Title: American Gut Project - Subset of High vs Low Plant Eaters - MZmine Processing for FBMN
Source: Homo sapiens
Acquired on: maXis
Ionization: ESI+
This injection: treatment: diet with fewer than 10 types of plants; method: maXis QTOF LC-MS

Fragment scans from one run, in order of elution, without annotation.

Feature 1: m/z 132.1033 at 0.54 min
picco 86.099: 999
picco 103.056: 370
picco 108.960: 42
picco 113.964: 58
picco 132.103: 829

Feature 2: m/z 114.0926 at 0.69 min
picco 79.043: 26
picco 85.067: 31
picco 90.948: 176
picco 100.946: 43
picco 108.959: 27
picco 114.093: 999

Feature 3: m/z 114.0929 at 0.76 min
picco 90.949: 102
picco 96.083: 15
picco 100.944: 40
picco 108.961: 48
picco 114.093: 999

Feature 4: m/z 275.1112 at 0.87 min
picco 116.033: 76
picco 124.082: 93
picco 142.017: 76
picco 146.086: 97
picco 185.170: 74
picco 215.098: 89
picco 226.030: 78
picco 256.123: 84
picco 258.077: 95
picco 275.115: 999

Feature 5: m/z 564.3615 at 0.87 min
picco 87.047: 221
picco 89.062: 999
picco 103.042: 155
picco 131.074: 178
picco 133.087: 970
picco 177.114: 454
picco 481.262: 166
picco 547.331: 982
picco 548.362: 169
picco 564.359: 626

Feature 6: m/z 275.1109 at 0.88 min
picco 114.067: 61
picco 118.083: 61
picco 130.980: 66
picco 147.045: 65
picco 199.063: 66
picco 215.098: 96
picco 226.059: 63
picco 251.053: 73
picco 266.915: 68
picco 275.111: 999

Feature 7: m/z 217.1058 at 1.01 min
picco 110.070: 127
picco 144.961: 94
picco 167.982: 119
picco 168.175: 130
picco 170.966: 127
picco 172.168: 123
picco 184.092: 217
picco 188.978: 156
picco 215.091: 109
picco 217.105: 999

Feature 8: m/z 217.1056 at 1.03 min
picco 84.962: 95
picco 118.085: 100
picco 121.065: 95
picco 131.949: 105
picco 133.973: 76
picco 173.089: 138
picco 175.041: 92
picco 210.972: 89
picco 212.979: 89
picco 217.106: 999

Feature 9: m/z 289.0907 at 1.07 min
picco 203.175: 96
picco 215.032: 103
picco 218.955: 96
picco 227.035: 138
picco 234.040: 138
picco 234.962: 134
picco 247.038: 121
picco 263.909: 165
picco 269.192: 117
picco 289.091: 999

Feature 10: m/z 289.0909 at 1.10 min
picco 131.033: 73
picco 163.026: 83
picco 176.962: 83
picco 184.019: 77
picco 192.008: 73
picco 219.064: 79
picco 229.137: 81
picco 252.169: 86
picco 264.872: 73
picco 289.089: 999

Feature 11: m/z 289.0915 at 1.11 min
picco 130.980: 86
picco 136.090: 89
picco 159.081: 83
picco 198.070: 95
picco 200.078: 109
picco 204.019: 89
picco 232.090: 117
picco 280.927: 117
picco 287.146: 95
picco 289.092: 999

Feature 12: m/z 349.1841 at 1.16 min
picco 139.083: 82
picco 146.971: 103
picco 156.079: 87
picco 159.064: 98
picco 167.076: 137
picco 230.895: 89
picco 241.027: 112
picco 305.054: 96
picco 347.183: 132
picco 349.181: 999

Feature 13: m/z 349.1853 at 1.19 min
picco 93.067: 131
picco 134.994: 114
picco 167.077: 138
picco 181.939: 134
picco 241.123: 110
picco 273.133: 138
picco 327.164: 172
picco 330.141: 134
picco 347.171: 107
picco 349.181: 999

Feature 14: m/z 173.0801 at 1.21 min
picco 84.960: 360
picco 90.904: 147
picco 109.109: 92
picco 119.067: 103
picco 131.956: 87
picco 144.982: 87
picco 149.943: 192
picco 150.016: 281
picco 154.973: 32
picco 173.080: 999

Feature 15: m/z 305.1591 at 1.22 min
picco 105.075: 143
picco 113.064: 184
picco 136.075: 123
picco 148.074: 126
picco 191.017: 143
picco 235.882: 174
picco 245.116: 133
picco 281.915: 123
picco 303.110: 198
picco 305.158: 999

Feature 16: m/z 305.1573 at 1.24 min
picco 113.057: 74
picco 139.008: 104
picco 148.018: 74
picco 185.080: 71
picco 200.072: 72
picco 253.881: 117
picco 259.810: 99
picco 263.906: 90
picco 303.150: 148
picco 305.157: 999

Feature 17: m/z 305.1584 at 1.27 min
picco 90.950: 90
picco 127.038: 84
picco 179.883: 70
picco 181.013: 82
picco 223.877: 72
picco 227.201: 124
picco 238.881: 70
picco 260.106: 72
picco 281.916: 68
picco 305.156: 999

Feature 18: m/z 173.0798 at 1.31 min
picco 104.010: 194
picco 122.019: 279
picco 125.960: 170
picco 126.094: 151
picco 131.929: 308
picco 131.971: 161
picco 143.177: 147
picco 149.944: 185
picco 167.954: 232
picco 173.078: 999

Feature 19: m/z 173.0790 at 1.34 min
picco 102.950: 138
picco 120.983: 124
picco 126.094: 100
picco 126.975: 100
picco 132.007: 138
picco 143.995: 185
picco 149.006: 90
picco 149.940: 157
picco 150.011: 124
picco 173.082: 999

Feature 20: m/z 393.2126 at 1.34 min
picco 111.084: 151
picco 116.963: 124
picco 227.202: 188
picco 269.136: 134
picco 329.097: 151
picco 329.179: 221
picco 330.170: 134
picco 347.188: 362
picco 370.204: 178
picco 393.211: 999

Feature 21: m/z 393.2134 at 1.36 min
picco 119.048: 165
picco 193.041: 158
picco 262.943: 173
picco 267.095: 165
picco 333.843: 165
picco 347.197: 176
picco 352.199: 180
picco 365.204: 240
picco 366.199: 169
picco 393.208: 999

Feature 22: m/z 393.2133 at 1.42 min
picco 151.020: 143
picco 239.119: 157
picco 243.069: 262
picco 258.137: 157
picco 327.161: 147
picco 342.261: 140
picco 345.190: 147
picco 345.325: 170
picco 347.187: 457
picco 393.208: 999

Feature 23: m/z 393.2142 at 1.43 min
picco 98.976: 83
picco 121.029: 64
picco 165.035: 66
picco 174.092: 84
picco 200.018: 72
picco 327.181: 125
picco 347.188: 152
picco 370.216: 76
picco 389.233: 96
picco 393.209: 999

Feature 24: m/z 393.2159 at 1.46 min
picco 136.080: 119
picco 201.867: 150
picco 231.079: 133
picco 285.124: 129
picco 285.272: 133
picco 312.224: 136
picco 330.189: 187
picco 339.810: 177
picco 373.191: 122
picco 393.211: 999

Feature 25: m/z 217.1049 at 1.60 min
picco 129.073: 87
picco 144.082: 210
picco 175.975: 87
picco 186.012: 109
picco 189.045: 95
picco 190.038: 90
picco 193.001: 98
picco 193.963: 79
picco 209.064: 171
picco 217.105: 999

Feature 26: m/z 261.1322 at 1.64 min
picco 81.034: 99
picco 93.068: 93
picco 118.945: 104
picco 126.057: 87
picco 159.109: 119
picco 164.070: 87
picco 171.063: 144
picco 189.075: 76
picco 197.137: 79
picco 261.135: 999

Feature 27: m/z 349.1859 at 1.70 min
picco 117.961: 55
picco 135.989: 68
picco 166.970: 72
picco 192.913: 60
picco 194.937: 56
picco 200.176: 56
picco 227.197: 106
picco 313.211: 60
picco 338.934: 72
picco 349.185: 999

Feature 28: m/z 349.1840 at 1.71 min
picco 83.047: 67
picco 185.946: 75
picco 207.056: 99
picco 222.154: 75
picco 243.075: 80
picco 260.912: 113
picco 296.958: 67
picco 305.176: 92
picco 347.164: 105
picco 349.187: 999

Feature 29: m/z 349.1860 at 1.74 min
picco 99.086: 96
picco 115.051: 93
picco 149.109: 91
picco 193.000: 125
picco 226.034: 91
picco 228.095: 127
picco 293.001: 119
picco 295.883: 136
picco 347.032: 105
picco 349.185: 999

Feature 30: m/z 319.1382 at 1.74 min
picco 83.087: 129
picco 154.123: 98
picco 172.134: 158
picco 173.137: 88
picco 183.001: 132
picco 259.063: 85
picco 301.119: 127
picco 302.165: 129
picco 317.208: 114
picco 319.139: 999

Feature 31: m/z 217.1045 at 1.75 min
picco 116.002: 90
picco 117.058: 87
picco 138.094: 87
picco 144.082: 489
picco 145.096: 100
picco 153.935: 119
picco 173.077: 122
picco 193.964: 95
picco 207.014: 111
picco 217.108: 999

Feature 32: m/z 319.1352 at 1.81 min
picco 100.079: 98
picco 157.051: 90
picco 167.028: 191
picco 197.080: 129
picco 211.086: 150
picco 273.163: 103
picco 303.145: 90
picco 304.854: 119
picco 317.235: 114
picco 319.139: 999

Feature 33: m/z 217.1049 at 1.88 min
picco 85.065: 75
picco 100.027: 58
picco 118.943: 77
picco 123.028: 67
picco 143.077: 52
picco 144.078: 109
picco 153.990: 60
picco 163.018: 67
picco 173.076: 62
picco 217.106: 999

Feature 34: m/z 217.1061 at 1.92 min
picco 144.080: 284
picco 145.085: 89
picco 165.984: 78
picco 174.193: 110
picco 176.987: 102
picco 177.934: 91
picco 187.999: 83
picco 209.829: 107
picco 215.118: 123
picco 217.104: 999

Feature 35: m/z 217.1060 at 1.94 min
picco 122.093: 119
picco 130.065: 139
picco 144.084: 246
picco 150.988: 131
picco 173.085: 155
picco 177.049: 127
picco 188.937: 131
picco 198.151: 151
picco 202.965: 131
picco 217.104: 999

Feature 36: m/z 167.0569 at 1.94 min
picco 84.961: 999
picco 85.948: 133
picco 102.977: 126
picco 103.021: 41
picco 120.082: 126
picco 125.022: 119
picco 125.984: 95
picco 126.973: 126
picco 143.999: 82
picco 160.026: 133

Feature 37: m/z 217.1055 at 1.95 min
picco 151.940: 87
picco 157.089: 150
picco 171.937: 90
picco 173.088: 130
picco 191.133: 147
picco 193.986: 98
picco 194.997: 95
picco 198.018: 84
picco 205.993: 87
picco 217.106: 999

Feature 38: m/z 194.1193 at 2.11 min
picco 89.063: 113
picco 135.042: 497
picco 163.073: 163
picco 164.987: 109
picco 182.955: 213
picco 188.946: 163
picco 194.118: 999

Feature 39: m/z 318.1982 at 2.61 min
picco 80.057: 280
picco 87.046: 129
picco 89.061: 999
picco 90.065: 66
picco 102.070: 271
picco 124.082: 194
picco 133.087: 751
picco 146.096: 92
picco 177.114: 178
picco 270.210: 108

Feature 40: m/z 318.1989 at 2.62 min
picco 80.057: 242
picco 87.047: 99
picco 89.062: 999
picco 102.070: 200
picco 124.082: 101
picco 133.088: 866
picco 134.090: 103
picco 177.113: 188
picco 270.209: 147
picco 316.217: 113

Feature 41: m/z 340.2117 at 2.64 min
picco 80.056: 185
picco 87.046: 94
picco 89.061: 999
picco 90.064: 49
picco 102.070: 206
picco 107.072: 61
picco 124.083: 148
picco 133.087: 727
picco 155.101: 81
picco 177.114: 201

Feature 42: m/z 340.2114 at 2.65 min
picco 80.057: 308
picco 87.046: 71
picco 89.062: 999
picco 102.069: 234
picco 111.076: 62
picco 124.082: 190
picco 133.087: 741
picco 146.096: 71
picco 155.100: 92
picco 177.114: 191

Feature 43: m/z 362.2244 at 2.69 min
picco 80.057: 109
picco 87.046: 70
picco 89.062: 999
picco 102.069: 125
picco 107.078: 62
picco 124.082: 75
picco 133.088: 538
picco 146.094: 90
picco 155.099: 67
picco 177.113: 197

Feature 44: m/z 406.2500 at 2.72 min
picco 80.057: 237
picco 87.046: 131
picco 89.062: 999
picco 102.069: 117
picco 107.072: 72
picco 124.081: 289
picco 133.086: 534
picco 134.094: 62
picco 155.098: 130
picco 177.117: 255

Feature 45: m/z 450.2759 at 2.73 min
picco 80.057: 161
picco 87.047: 103
picco 89.061: 999
picco 102.069: 272
picco 124.082: 211
picco 133.087: 917
picco 146.094: 107
picco 155.101: 141
picco 177.114: 292
picco 448.240: 82

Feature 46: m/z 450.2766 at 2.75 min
picco 80.056: 222
picco 87.047: 184
picco 89.061: 905
picco 102.070: 246
picco 107.072: 74
picco 124.082: 248
picco 133.087: 999
picco 144.077: 90
picco 155.102: 207
picco 177.112: 276

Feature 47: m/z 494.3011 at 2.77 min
picco 87.045: 102
picco 89.061: 999
picco 102.070: 127
picco 117.094: 70
picco 124.082: 145
picco 133.087: 899
picco 146.096: 87
picco 155.100: 152
picco 177.114: 212
picco 221.142: 83

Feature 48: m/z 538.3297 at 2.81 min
picco 80.055: 146
picco 87.046: 154
picco 89.061: 999
picco 124.081: 143
picco 133.088: 862
picco 134.090: 93
picco 155.100: 69
picco 166.091: 92
picco 177.114: 395
picco 221.139: 120

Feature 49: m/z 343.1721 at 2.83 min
picco 81.074: 67
picco 87.046: 59
picco 128.065: 61
picco 167.028: 70
picco 256.101: 75
picco 341.085: 60
picco 341.147: 58
picco 341.203: 59
picco 341.244: 64
picco 343.174: 999

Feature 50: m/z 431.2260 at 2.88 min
picco 80.057: 33
picco 89.061: 103
picco 124.081: 37
picco 133.089: 169
picco 166.091: 30
picco 177.111: 46
picco 180.103: 46
picco 415.254: 30
picco 428.263: 33
picco 431.225: 999

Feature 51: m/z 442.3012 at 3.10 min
picco 89.061: 76
picco 133.085: 66
picco 143.108: 999
picco 144.113: 124
picco 151.083: 45
picco 177.118: 52
picco 425.272: 73
picco 440.203: 119
picco 440.266: 56
picco 440.312: 69

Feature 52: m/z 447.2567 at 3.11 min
picco 128.072: 37
picco 149.024: 27
picco 161.135: 32
picco 193.051: 33
picco 237.080: 48
picco 428.319: 40
picco 430.333: 313
picco 431.336: 109
picco 445.232: 35
picco 447.258: 999

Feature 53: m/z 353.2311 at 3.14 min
picco 97.103: 16
picco 183.121: 17
picco 235.132: 21
picco 257.188: 18
picco 293.139: 37
picco 295.157: 23
picco 318.241: 25
picco 351.152: 24
picco 351.214: 76
picco 353.232: 999

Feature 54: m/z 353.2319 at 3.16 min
picco 144.102: 25
picco 149.097: 32
picco 195.138: 24
picco 239.074: 25
picco 293.137: 71
picco 299.166: 26
picco 310.201: 23
picco 351.215: 321
picco 351.261: 26
picco 353.231: 999

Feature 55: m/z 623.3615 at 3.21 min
picco 89.061: 55
picco 105.070: 52
picco 133.086: 99
picco 232.120: 47
picco 247.130: 42
picco 294.176: 46
picco 389.291: 41
picco 621.320: 60
picco 621.345: 59
picco 623.362: 999

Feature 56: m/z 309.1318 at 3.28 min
picco 99.080: 139
picco 123.081: 128
picco 125.100: 180
picco 186.093: 120
picco 206.212: 123
picco 249.111: 191
picco 291.252: 130
picco 292.193: 142
picco 293.209: 128
picco 309.131: 999

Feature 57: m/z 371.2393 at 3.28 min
picco 85.066: 122
picco 140.147: 211
picco 165.027: 107
picco 186.149: 163
picco 193.119: 134
picco 281.134: 236
picco 309.180: 141
picco 369.184: 392
picco 369.221: 256
picco 371.241: 999

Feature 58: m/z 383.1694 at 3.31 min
picco 79.056: 49
picco 121.102: 156
picco 122.106: 38
picco 200.161: 39
picco 263.128: 42
picco 321.165: 90
picco 322.169: 27
picco 323.147: 217
picco 381.190: 420
picco 383.168: 999

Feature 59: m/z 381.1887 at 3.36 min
picco 121.103: 42
picco 161.132: 38
picco 239.167: 15
picco 261.144: 44
picco 319.148: 18
picco 321.167: 284
picco 322.171: 57
picco 323.148: 43
picco 379.174: 46
picco 381.189: 999

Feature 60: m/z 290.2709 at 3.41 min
picco 80.051: 21
picco 88.079: 33
picco 95.087: 23
picco 102.090: 55
picco 120.083: 29
picco 129.073: 21
picco 228.232: 318
picco 229.239: 43
picco 242.238: 26
picco 290.268: 999

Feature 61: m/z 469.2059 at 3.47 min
picco 91.057: 103
picco 105.072: 71
picco 119.089: 135
picco 143.037: 41
picco 147.117: 223
picco 148.122: 38
picco 407.208: 84
picco 409.186: 163
picco 467.225: 398
picco 469.206: 999

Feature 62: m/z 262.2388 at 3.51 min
picco 88.077: 154
picco 95.088: 28
picco 96.056: 44
picco 118.089: 37
picco 122.081: 38
picco 178.161: 27
picco 214.219: 438
picco 218.208: 34
picco 226.003: 46
picco 262.237: 999

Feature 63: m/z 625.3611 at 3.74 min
picco 89.062: 67
picco 91.057: 336
picco 105.069: 95
picco 119.086: 95
picco 171.142: 142
picco 295.177: 154
picco 313.185: 302
picco 331.195: 999
picco 332.198: 133
picco 333.193: 74

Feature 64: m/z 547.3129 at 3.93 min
picco 81.072: 33
picco 89.060: 43
picco 177.107: 32
picco 180.104: 60
picco 247.170: 37
picco 300.186: 33
picco 303.173: 36
picco 403.195: 36
picco 545.333: 114
picco 547.309: 999

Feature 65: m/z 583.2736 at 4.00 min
picco 81.072: 100
picco 87.046: 188
picco 171.140: 275
picco 201.166: 129
picco 401.232: 103
picco 403.216: 85
picco 521.274: 110
picco 523.251: 91
picco 581.295: 898
picco 583.275: 999

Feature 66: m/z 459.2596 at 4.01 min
picco 91.057: 72
picco 120.088: 78
picco 151.146: 63
picco 155.143: 61
picco 159.118: 66
picco 161.135: 78
picco 165.093: 59
picco 277.223: 59
picco 457.283: 125
picco 459.257: 999

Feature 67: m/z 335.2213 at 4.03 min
picco 95.089: 55
picco 138.062: 67
picco 149.109: 59
picco 166.136: 54
picco 227.200: 98
picco 228.207: 92
picco 264.121: 59
picco 275.243: 54
picco 318.251: 53
picco 335.221: 999

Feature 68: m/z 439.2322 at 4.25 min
picco 177.164: 73
picco 199.171: 462
picco 200.175: 72
picco 299.259: 96
picco 319.191: 34
picco 377.228: 39
picco 379.211: 214
picco 380.216: 38
picco 437.253: 113
picco 439.231: 999

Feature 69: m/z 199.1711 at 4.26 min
picco 81.074: 50
picco 82.077: 29
picco 85.103: 57
picco 95.091: 26
picco 114.950: 19
picco 199.171: 999

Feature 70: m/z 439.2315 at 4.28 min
picco 95.087: 34
picco 107.087: 39
picco 121.101: 34
picco 177.165: 59
picco 199.171: 97
picco 319.190: 34
picco 377.227: 38
picco 379.210: 200
picco 437.251: 167
picco 439.230: 999

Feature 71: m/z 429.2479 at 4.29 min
picco 79.053: 71
picco 95.088: 111
picco 109.100: 107
picco 133.104: 67
picco 147.118: 93
picco 187.149: 64
picco 189.169: 91
picco 247.206: 60
picco 409.314: 74
picco 429.247: 999

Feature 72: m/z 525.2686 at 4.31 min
picco 199.170: 76
picco 203.181: 43
picco 345.203: 40
picco 405.226: 55
picco 411.162: 40
picco 463.270: 43
picco 465.246: 184
picco 466.252: 35
picco 523.289: 404
picco 525.268: 999

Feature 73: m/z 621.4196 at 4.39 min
picco 89.062: 14
picco 117.071: 14
picco 133.089: 15
picco 171.141: 12
picco 177.113: 13
picco 203.144: 11
picco 383.219: 19
picco 503.263: 16
picco 563.288: 14
picco 621.420: 999

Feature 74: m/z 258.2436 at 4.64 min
picco 212.238: 17
picco 230.248: 382
picco 231.253: 33
picco 240.233: 133
picco 241.236: 24
picco 258.243: 999

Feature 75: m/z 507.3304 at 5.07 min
picco 89.063: 13
picco 133.086: 9
picco 155.068: 9
picco 227.201: 100
picco 228.201: 9
picco 243.125: 10
picco 381.191: 15
picco 421.221: 22
picco 422.224: 9
picco 507.330: 999

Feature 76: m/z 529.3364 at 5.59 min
picco 133.086: 12
picco 255.232: 10
picco 261.128: 11
picco 275.110: 39
picco 301.126: 10
picco 319.138: 107
picco 320.141: 17
picco 471.330: 65
picco 472.333: 25
picco 529.337: 999

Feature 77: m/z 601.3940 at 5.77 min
picco 89.063: 12
picco 117.094: 9
picco 133.086: 10
picco 149.135: 9
picco 171.139: 14
picco 228.205: 11
picco 255.234: 47
picco 283.264: 11
picco 457.277: 22
picco 601.393: 999

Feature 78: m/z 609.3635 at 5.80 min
picco 81.071: 48
picco 89.059: 51
picco 95.087: 60
picco 119.088: 44
picco 135.117: 59
picco 429.299: 140
picco 489.319: 124
picco 549.348: 89
picco 607.385: 227
picco 609.362: 999

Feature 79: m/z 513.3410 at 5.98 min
picco 83.089: 26
picco 85.102: 22
picco 89.063: 38
picco 133.087: 58
picco 177.111: 34
picco 283.265: 489
picco 284.268: 63
picco 510.315: 34
picco 510.818: 24
picco 513.340: 999

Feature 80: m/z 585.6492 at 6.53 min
picco 87.084: 10
picco 89.100: 28
picco 90.104: 10
picco 95.128: 10
picco 109.150: 8
picco 133.144: 40
picco 175.176: 9
picco 583.628: 122
picco 584.133: 51
picco 585.648: 999

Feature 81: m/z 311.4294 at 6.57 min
picco 93.112: 437
picco 95.128: 781
picco 109.150: 790
picco 111.128: 443
picco 121.154: 475
picco 135.176: 900
picco 139.171: 508
picco 143.168: 407
picco 149.198: 999
picco 153.194: 446

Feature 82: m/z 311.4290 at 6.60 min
picco 81.106: 999
picco 93.111: 404
picco 95.131: 352
picco 109.149: 497
picco 111.126: 368
picco 121.155: 523
picco 125.154: 383
picco 135.173: 958
picco 149.197: 947
picco 153.190: 347

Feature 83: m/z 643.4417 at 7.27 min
picco 89.061: 10
picco 133.089: 7
picco 227.201: 14
picco 311.296: 17
picco 312.300: 17
picco 403.357: 7
picco 597.433: 11
picco 640.538: 8
picco 641.464: 45
picco 643.440: 999

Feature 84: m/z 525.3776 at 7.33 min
picco 81.074: 6
picco 109.105: 8
picco 121.103: 6
picco 142.026: 6
picco 147.120: 5
picco 311.301: 10
picco 345.357: 8
picco 523.357: 10
picco 523.472: 8
picco 525.376: 999

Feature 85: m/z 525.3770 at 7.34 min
picco 81.070: 5
picco 193.193: 5
picco 199.170: 5
picco 227.202: 19
picco 311.296: 7
picco 381.262: 6
picco 523.474: 8
picco 525.377: 999

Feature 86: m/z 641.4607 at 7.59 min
picco 227.204: 11
picco 339.327: 35
picco 340.333: 10
picco 441.288: 6
picco 469.314: 6
picco 641.461: 999

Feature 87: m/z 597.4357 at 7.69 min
picco 83.087: 5
picco 227.199: 19
picco 255.233: 7
picco 279.238: 5
picco 311.295: 10
picco 425.289: 5
picco 595.508: 6
picco 597.435: 999

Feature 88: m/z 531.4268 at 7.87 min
picco 85.103: 28
picco 171.139: 659
picco 172.143: 109
picco 199.170: 683
picco 200.174: 106
picco 227.202: 735
picco 228.206: 122
picco 255.233: 999
picco 256.236: 140
picco 510.498: 40

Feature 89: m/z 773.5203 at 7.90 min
picco 115.111: 34
picco 117.090: 27
picco 171.140: 52
picco 177.091: 18
picco 227.201: 318
picco 255.234: 37
picco 283.265: 110
picco 311.294: 39
picco 771.522: 144
picco 773.522: 999

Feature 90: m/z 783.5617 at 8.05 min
picco 171.140: 66
picco 184.074: 24
picco 227.202: 439
picco 228.206: 116
picco 309.283: 44
picco 310.284: 46
picco 367.360: 109
picco 368.368: 26
picco 780.618: 35
picco 783.562: 999

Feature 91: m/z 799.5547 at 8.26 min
picco 227.200: 169
picco 228.207: 22
picco 255.233: 60
picco 457.272: 28
picco 529.337: 24
picco 545.335: 129
picco 573.360: 107
picco 574.368: 54
picco 797.585: 26
picco 799.552: 999

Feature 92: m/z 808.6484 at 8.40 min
picco 171.139: 339
picco 199.171: 176
picco 227.202: 999
picco 228.206: 166
picco 255.233: 966
picco 256.238: 139
picco 283.265: 104
picco 311.295: 262
picco 312.299: 71
picco 808.652: 597

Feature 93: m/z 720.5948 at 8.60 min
picco 171.140: 85
picco 199.170: 118
picco 227.201: 999
picco 228.203: 99
picco 255.234: 879
picco 256.237: 141
picco 283.266: 85
picco 309.280: 61
picco 311.296: 102
picco 720.596: 322

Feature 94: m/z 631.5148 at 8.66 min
picco 199.169: 22
picco 227.201: 999
picco 228.205: 141
picco 255.233: 996
picco 256.236: 162
picco 283.265: 26

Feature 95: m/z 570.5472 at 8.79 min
picco 95.088: 56
picco 254.286: 112
picco 266.286: 218
picco 284.296: 325
picco 285.298: 59
picco 302.306: 63
picco 534.522: 153
picco 552.536: 999
picco 553.540: 234
picco 570.546: 510

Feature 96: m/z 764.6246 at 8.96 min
picco 199.170: 101
picco 227.202: 978
picco 228.205: 125
picco 255.233: 466
picco 256.236: 72
picco 283.264: 999
picco 284.268: 197
picco 311.295: 147
picco 312.297: 31
picco 764.625: 482

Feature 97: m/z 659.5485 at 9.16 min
picco 199.171: 43
picco 227.202: 984
picco 228.204: 154
picco 255.234: 581
picco 256.240: 80
picco 283.264: 999
picco 284.269: 171
picco 285.271: 20
picco 311.295: 45
picco 357.282: 48

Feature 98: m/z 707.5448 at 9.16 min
picco 163.148: 13
picco 227.202: 70
picco 228.209: 26
picco 283.262: 34
picco 310.282: 17
picco 703.609: 13
picco 704.498: 18
picco 704.610: 78
picco 705.603: 39
picco 707.544: 999

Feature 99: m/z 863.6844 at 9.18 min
picco 227.203: 392
picco 228.207: 30
picco 255.233: 999
picco 256.236: 134
picco 283.265: 915
picco 284.268: 169
picco 285.270: 24
picco 311.297: 399
picco 312.298: 108
picco 313.303: 37

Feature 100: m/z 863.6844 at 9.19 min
picco 227.203: 549
picco 228.206: 90
picco 255.234: 999
picco 256.238: 143
picco 283.265: 901
picco 284.269: 153
picco 299.261: 21
picco 311.297: 618
picco 312.301: 135

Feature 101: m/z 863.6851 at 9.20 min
picco 227.203: 840
picco 228.206: 110
picco 255.234: 885
picco 256.238: 168
picco 257.240: 27
picco 283.265: 960
picco 284.270: 158
picco 311.297: 999
picco 312.302: 185
picco 313.303: 47

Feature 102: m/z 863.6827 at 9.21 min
picco 227.202: 989
picco 228.207: 151
picco 255.233: 874
picco 256.236: 97
picco 283.265: 735
picco 284.267: 137
picco 311.296: 999
picco 312.301: 247

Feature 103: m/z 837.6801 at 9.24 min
picco 227.201: 14
picco 255.233: 63
picco 283.264: 91
picco 284.268: 13
picco 311.298: 45
picco 312.303: 17
picco 833.715: 14
picco 835.573: 14
picco 835.621: 11
picco 837.679: 999

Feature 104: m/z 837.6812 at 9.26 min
picco 227.201: 82
picco 228.207: 17
picco 255.234: 240
picco 256.238: 44
picco 283.264: 234
picco 284.268: 73
picco 311.296: 140
picco 312.298: 39
picco 835.560: 9
picco 837.680: 999

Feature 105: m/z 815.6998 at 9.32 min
picco 227.202: 277
picco 228.206: 23
picco 255.235: 129
picco 256.238: 26
picco 283.266: 155
picco 311.297: 999
picco 312.300: 175
picco 313.305: 27
picco 813.575: 21

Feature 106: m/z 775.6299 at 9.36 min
picco 227.201: 407
picco 228.207: 68
picco 255.233: 999
picco 256.237: 194
picco 257.243: 28
picco 283.264: 892
picco 284.266: 166
picco 285.269: 25
picco 311.296: 473
picco 312.300: 111

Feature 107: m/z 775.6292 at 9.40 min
picco 227.203: 999
picco 228.204: 158
picco 255.233: 624
picco 256.237: 127
picco 283.265: 849
picco 284.267: 102
picco 299.253: 21
picco 311.296: 984
picco 312.300: 201
picco 313.301: 44

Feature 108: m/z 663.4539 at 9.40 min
picco 327.080: 600
picco 383.145: 414
picco 439.204: 978
picco 440.206: 262
picco 495.267: 999
picco 496.272: 232
picco 551.333: 327
picco 607.395: 582
picco 608.403: 214
picco 663.452: 679

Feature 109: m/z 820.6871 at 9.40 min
picco 227.203: 283
picco 255.234: 616
picco 256.235: 119
picco 283.267: 153
picco 309.282: 272
picco 311.295: 999
picco 312.299: 512
picco 313.300: 114
picco 818.679: 115
picco 820.689: 582

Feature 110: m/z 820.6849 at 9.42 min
picco 255.236: 261
picco 256.237: 99
picco 283.264: 202
picco 284.270: 125
picco 309.283: 214
picco 311.295: 999
picco 312.299: 747
picco 340.329: 104
picco 818.679: 236
picco 820.681: 419

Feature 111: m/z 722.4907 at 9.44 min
picco 251.049: 247
picco 327.079: 381
picco 383.141: 437
picco 384.152: 179
picco 439.206: 431
picco 495.267: 788
picco 496.267: 299
picco 551.335: 185
picco 663.454: 999
picco 664.459: 443

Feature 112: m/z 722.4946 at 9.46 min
picco 251.048: 205
picco 327.078: 400
picco 383.139: 258
picco 439.206: 423
picco 495.270: 706
picco 496.275: 236
picco 551.334: 233
picco 607.396: 154
picco 663.454: 999
picco 664.462: 328

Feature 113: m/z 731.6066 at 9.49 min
picco 123.121: 59
picco 227.202: 826
picco 228.201: 59
picco 255.233: 999
picco 256.236: 175
picco 283.265: 887
picco 284.275: 100
picco 311.294: 732
picco 312.303: 256
picco 728.588: 58

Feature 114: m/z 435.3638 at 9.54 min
picco 80.972: 56
picco 98.986: 999
picco 99.032: 30
picco 135.118: 74
picco 157.089: 60
picco 200.121: 56
picco 322.257: 74
picco 354.310: 58
picco 433.310: 49

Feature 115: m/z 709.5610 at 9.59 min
picco 114.058: 12
picco 122.026: 12
picco 191.159: 12
picco 255.235: 23
picco 280.300: 20
picco 283.277: 14
picco 308.288: 12
picco 311.296: 10
picco 693.937: 17
picco 709.560: 999

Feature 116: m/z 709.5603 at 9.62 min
picco 149.101: 7
picco 166.085: 7
picco 173.133: 7
picco 237.218: 8
picco 255.234: 11
picco 309.280: 13
picco 426.290: 8
picco 509.391: 7
picco 706.966: 7
picco 709.561: 999

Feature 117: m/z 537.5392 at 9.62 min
picco 113.136: 36
picco 152.075: 29
picco 163.116: 35
picco 189.160: 38
picco 245.225: 36
picco 281.296: 135
picco 282.281: 999
picco 283.282: 214
picco 299.312: 397
picco 537.532: 283

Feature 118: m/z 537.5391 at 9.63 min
picco 145.049: 42
picco 254.252: 39
picco 272.286: 40
picco 281.298: 110
picco 282.281: 999
picco 283.282: 202
picco 284.294: 44
picco 299.307: 374
picco 300.310: 44
picco 537.532: 203
